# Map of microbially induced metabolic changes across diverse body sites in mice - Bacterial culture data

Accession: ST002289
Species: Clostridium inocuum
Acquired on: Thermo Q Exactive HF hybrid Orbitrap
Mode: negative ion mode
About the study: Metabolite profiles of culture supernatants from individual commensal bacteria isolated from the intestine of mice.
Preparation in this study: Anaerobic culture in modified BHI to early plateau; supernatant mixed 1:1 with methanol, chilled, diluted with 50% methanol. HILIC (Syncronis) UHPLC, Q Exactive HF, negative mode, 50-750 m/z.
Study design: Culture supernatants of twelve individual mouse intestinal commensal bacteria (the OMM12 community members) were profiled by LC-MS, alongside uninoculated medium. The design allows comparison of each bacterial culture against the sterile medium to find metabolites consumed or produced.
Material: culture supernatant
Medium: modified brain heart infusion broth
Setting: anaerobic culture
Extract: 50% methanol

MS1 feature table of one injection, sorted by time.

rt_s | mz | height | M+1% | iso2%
33 | 242.027 | 1.6e4 | - | -
33 | 144.955 | 1.5e4 | - | -
33 | 137.024 | 1.5e4 | - | -
33 | 329.232 | 1.4e4 | - | -
33 | 327.216 | 1.3e4 | - | -
33 | 87.045 | 1.3e4 | - | -
34 | 131.071 | 6.0e4 | - | -
34 | 201.957 | 5.6e4 | - | -
34 | 138.019 | 5.3e4 | - | -
34 | 330.103 | 4.4e4 | - | -
34 | 500.782 | 4.3e4 | - | -
34 | 243.967 | 4.1e4 | - | -
34 | 84.009 | 3.4e4 | - | -
34 | 100.952 | 2.9e4 | - | -
34 | 184.934 | 2.5e4 | - | -
34 | 164.071 | 2.3e4 | - | -
34 | 260.915 | 2.3e4 | - | -
34 | 92.929 | 2.2e4 | - | -
34 | 115.897 | 2.1e4 | - | -
34 | 202.907 | 2.0e4 | - | -
34 | 102.933 | 1.9e4 | - | -
34 | 502.777 | 1.4e4 | - | -
34 | 115.944 | 1.3e4 | - | -
34 | 172.946 | 1.1e4 | - | -
34 | 142.050 | 1.1e4 | - | -
34 | 159.066 | 1.1e4 | - | -
35 | 68.014 | 1.1e5 | - | -
35 | 157.011 | 9.7e4 | - | -
35 | 128.959 | 7.8e4 | - | -
35 | 235.925 | 6.0e4 | - | -
35 | 90.933 | 5.7e4 | - | -
35 | 102.948 | 5.4e4 | - | -
35 | 194.923 | 5.0e4 | - | -
35 | 188.948 | 4.5e4 | - | -
35 | 101.941 | 4.3e4 | - | -
35 | 102.956 | 4.2e4 | - | -
35 | 97.931 | 4.1e4 | - | -
35 | 145.931 | 4.0e4 | - | -
35 | 189.920 | 3.7e4 | - | -
35 | 84.990 | 3.3e4 | - | -
35 | 232.931 | 3.2e4 | 13 | -
35 | 133.014 | 3.2e4 | - | -
35 | 111.020 | 3.1e4 | - | -
35 | 139.944 | 3.0e4 | - | -
35 | 137.035 | 2.8e4 | - | -
35 | 543.779 | 2.7e4 | - | -
35 | 116.035 | 2.6e4 | - | -
35 | 180.899 | 2.5e4 | - | -
35 | 117.019 | 2.3e4 | - | -
35 | 136.051 | 2.2e4 | - | -
35 | 188.932 | 2.1e4 | - | -
35 | 258.915 | 2.1e4 | - | -
35 | 185.949 | 2.0e4 | - | -
35 | 498.782 | 2.0e4 | - | -
35 | 83.930 | 1.9e4 | - | -
35 | 87.008 | 1.8e4 | - | -
35 | 144.942 | 1.5e4 | - | -
35 | 225.896 | 1.5e4 | - | -
35 | 299.918 | 1.5e4 | - | -
35 | 136.894 | 1.5e4 | - | -
35 | 144.066 | 1.4e4 | - | -
35 | 180.972 | 1.4e4 | - | -
35 | 428.184 | 1.4e4 | - | -
35 | 270.941 | 1.3e4 | - | -
35 | 136.909 | 1.2e4 | - | -
35 | 104.953 | 1.2e4 | - | -
35 | 117.055 | 1.1e4 | - | -
35 | 181.939 | 1.1e4 | - | -
35 | 205.839 | 8.7e4 | - | -
35 | 100.926 | 8.6e4 | - | -
35 | 244.849 | 5.3e4 | - | -
35 | 246.846 | 5.1e4 | - | -
35 | 158.081 | 2.6e4 | - | -
35 | 125.873 | 2.4e4 | - | -
35 | 215.867 | 2.1e4 | - | -
35 | 248.843 | 1.7e4 | - | -
35 | 254.878 | 1.5e4 | - | -
35 | 92.928 | 1.4e4 | - | -
35 | 217.864 | 1.3e4 | - | -
36 | 201.801 | 8.9e4 | - | -
36 | 207.836 | 8.1e4 | - | -
36 | 213.888 | 3.7e4 | - | -
36 | 215.885 | 2.1e4 | - | -
36 | 209.833 | 2.0e4 | - | -
36 | 198.807 | 1.5e4 | - | -
36 | 218.816 | 1.3e4 | - | -
38 | 297.732 | 5.4e4 | 12 | 49
38 | 295.735 | 4.3e4 | 13 | -
38 | 269.836 | 1.5e4 | - | -
38 | 156.012 | 2.8e4 | - | -
38 | 291.784 | 2.7e4 | - | -
38 | 293.781 | 2.6e4 | 15 | 35
38 | 271.833 | 1.8e4 | - | -
39 | 153.868 | 6.7e4 | - | -
39 | 167.836 | 3.0e4 | - | -
39 | 169.833 | 2.9e4 | - | -
39 | 230.868 | 2.6e4 | - | -
39 | 310.840 | 2.1e4 | - | -
39 | 131.944 | 1.9e4 | - | -
39 | 298.855 | 1.8e4 | - | -
39 | 169.834 | 1.3e4 | - | -
40 | 180.102 | 8.3e4 | - | -
40 | 121.029 | 7.1e4 | - | -
40 | 166.050 | 4.8e4 | - | -
40 | 159.011 | 3.0e4 | - | -
40 | 123.008 | 1.7e4 | - | -
40 | 431.182 | 1.4e4 | - | -
41 | 228.123 | 4.2e4 | - | -
41 | 141.019 | 2.2e4 | - | -
41 | 138.019 | 2.0e4 | - | -
41 | 208.097 | 1.6e4 | - | -
41 | 159.066 | 1.5e4 | - | -
41 | 112.040 | 1.5e4 | - | -
42 | 128.035 | 1.1e5 | - | -
42 | 135.894 | 5.8e4 | - | -
42 | 157.011 | 4.6e4 | - | -
42 | 152.035 | 3.5e4 | - | -
42 | 139.944 | 3.1e4 | - | -
42 | 192.928 | 3.1e4 | - | -
42 | 146.923 | 2.8e4 | 11 | 42
42 | 102.956 | 2.7e4 | - | -
42 | 84.990 | 2.0e4 | - | -
42 | 132.900 | 2.0e4 | - | -
42 | 184.934 | 1.9e4 | - | -
42 | 195.113 | 1.9e4 | - | -
42 | 145.931 | 1.7e4 | - | -
42 | 137.891 | 1.6e4 | - | -
42 | 214.086 | 1.4e4 | - | -
42 | 191.019 | 1.4e4 | - | -
42 | 88.988 | 1.2e4 | - | -
42 | 90.933 | 1.1e4 | - | -
42 | 150.889 | 1.1e4 | - | -
42 | 136.040 | 1.1e5 | - | -
42 | 140.035 | 9.6e4 | - | -
42 | 182.988 | 7.5e4 | - | -
42 | 313.835 | 5.5e4 | 9 | -
42 | 187.097 | 5.3e4 | - | -
42 | 193.815 | 4.5e4 | - | -
42 | 174.055 | 4.2e4 | - | -
42 | 110.035 | 3.6e4 | - | -
42 | 145.050 | 3.6e4 | - | -
42 | 100.915 | 3.0e4 | - | -
42 | 115.943 | 2.7e4 | - | -
42 | 170.045 | 2.6e4 | - | -
42 | 146.927 | 2.5e4 | - | -
42 | 162.838 | 2.4e4 | - | -
42 | 160.841 | 2.3e4 | - | -
42 | 128.928 | 2.2e4 | - | -
42 | 144.955 | 1.9e4 | - | -
42 | 133.014 | 1.9e4 | - | -
42 | 181.097 | 1.6e4 | - | -
42 | 228.993 | 1.4e4 | - | -
42 | 124.040 | 1.2e4 | - | -
42 | 180.066 | 1.1e4 | - | -
42 | 169.863 | 1.1e4 | - | -
42 | 117.055 | 1.1e4 | - | -
42 | 202.881 | 1.0e4 | - | -
42 | 73.970 | 1.0e4 | - | -
43 | 109.999 | 9.7e4 | - | -
43 | 125.928 | 7.3e4 | 11 | -
43 | 100.952 | 5.0e4 | 10 | -
43 | 253.793 | 4.0e4 | - | -
43 | 155.865 | 3.7e4 | - | -
43 | 329.232 | 3.2e4 | 23 | -
43 | 139.001 | 3.1e4 | - | -
43 | 255.790 | 2.6e4 | - | -
43 | 141.020 | 2.3e4 | - | -
43 | 100.926 | 2.3e4 | - | -
43 | 386.170 | 2.3e4 | - | -
43 | 353.717 | 2.2e4 | - | -
43 | 280.951 | 2.2e4 | - | -
43 | 119.907 | 1.9e4 | - | -
43 | 228.066 | 1.5e4 | - | -
43 | 212.910 | 1.5e4 | - | -
43 | 255.821 | 1.4e4 | - | -
43 | 269.787 | 1.4e4 | - | -
43 | 263.771 | 1.3e4 | - | -
43 | 257.818 | 1.2e4 | - | -
43 | 340.165 | 1.2e4 | - | -
43 | 261.774 | 1.2e4 | - | -
43 | 355.714 | 1.2e4 | - | -
43 | 305.763 | 1.2e4 | - | -
43 | 177.040 | 1.2e4 | - | -
43 | 176.071 | 1.1e4 | - | -
44 | 236.816 | 1.1e5 | - | -
44 | 235.819 | 8.2e4 | 4 | 27
44 | 198.863 | 7.6e4 | - | -
44 | 194.905 | 6.3e4 | - | -
44 | 273.901 | 5.4e4 | - | -
44 | 245.848 | 5.0e4 | - | -
44 | 202.856 | 4.4e4 | - | -
44 | 100.914 | 3.9e4 | - | -
44 | 232.824 | 3.6e4 | - | -
44 | 193.929 | 2.9e4 | - | -
44 | 334.744 | 2.8e4 | 31 | -
44 | 242.853 | 2.3e4 | - | -
44 | 307.879 | 2.0e4 | 26 | -
44 | 380.712 | 1.8e4 | - | -
44 | 141.923 | 1.7e4 | - | -
44 | 144.890 | 1.5e4 | - | -
